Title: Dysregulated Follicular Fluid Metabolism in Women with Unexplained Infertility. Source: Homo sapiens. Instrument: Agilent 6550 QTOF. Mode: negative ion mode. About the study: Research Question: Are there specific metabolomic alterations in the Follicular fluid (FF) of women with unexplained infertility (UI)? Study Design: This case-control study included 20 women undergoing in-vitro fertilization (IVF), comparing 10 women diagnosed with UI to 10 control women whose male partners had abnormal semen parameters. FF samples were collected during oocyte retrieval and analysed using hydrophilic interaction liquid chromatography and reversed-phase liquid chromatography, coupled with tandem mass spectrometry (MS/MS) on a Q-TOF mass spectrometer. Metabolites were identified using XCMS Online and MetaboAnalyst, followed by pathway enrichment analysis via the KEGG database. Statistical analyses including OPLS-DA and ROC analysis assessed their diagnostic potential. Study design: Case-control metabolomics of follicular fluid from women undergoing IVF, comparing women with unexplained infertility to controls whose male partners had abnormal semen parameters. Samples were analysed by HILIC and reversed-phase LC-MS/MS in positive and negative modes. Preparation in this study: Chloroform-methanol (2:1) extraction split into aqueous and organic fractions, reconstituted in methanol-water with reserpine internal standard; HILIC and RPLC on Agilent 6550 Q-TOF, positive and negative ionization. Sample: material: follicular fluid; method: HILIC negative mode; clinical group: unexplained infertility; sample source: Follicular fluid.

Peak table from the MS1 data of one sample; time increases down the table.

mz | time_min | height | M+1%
307.080 | 1.56 | 2.2e3 | -
715.566 | 1.56 | 2.1e3 | -
427.170 | 1.56 | 1.8e3 | -
771.629 | 1.56 | 1.6e3 | -
173.006 | 1.63 | 4.8e3 | -
501.133 | 1.63 | 4.7e3 | -
357.127 | 1.63 | 3.8e3 | -
551.461 | 1.63 | 3.4e3 | -
525.153 | 1.63 | 3.2e3 | -
722.507 | 1.63 | 3.1e3 | -
251.038 | 1.63 | 2.7e3 | -
205.033 | 1.63 | 2.5e3 | -
531.144 | 1.63 | 2.5e3 | -
288.061 | 1.63 | 2.3e3 | -
750.532 | 1.70 | 4.7e3 | -
621.169 | 1.70 | 3.9e3 | -
797.490 | 1.70 | 3.8e3 | -
369.120 | 1.70 | 3.5e3 | -
723.512 | 1.70 | 3.4e3 | 68
801.244 | 1.70 | 3.1e3 | -
397.153 | 1.70 | 2.9e3 | -
489.294 | 1.70 | 2.8e3 | -
197.018 | 1.70 | 2.8e3 | -
293.136 | 1.70 | 2.7e3 | -
161.043 | 1.70 | 2.3e3 | -
481.130 | 1.70 | 2.1e3 | -
549.446 | 1.77 | 4.8e3 | -
709.498 | 1.77 | 3.3e3 | -
729.222 | 1.77 | 3.3e3 | -
521.163 | 1.77 | 2.6e3 | -
257.071 | 1.77 | 2.5e3 | -
685.521 | 1.77 | 2.2e3 | -
831.649 | 1.77 | 1.8e3 | -
711.498 | 1.77 | 1.5e3 | -
150.029 | 1.93 | 3.6e3 | -
129.016 | 1.93 | 3.5e3 | -
361.122 | 2.01 | 4.4e3 | -
377.118 | 2.01 | 3.1e3 | -
328.112 | 2.01 | 3.1e3 | -
411.379 | 2.01 | 2.8e3 | -
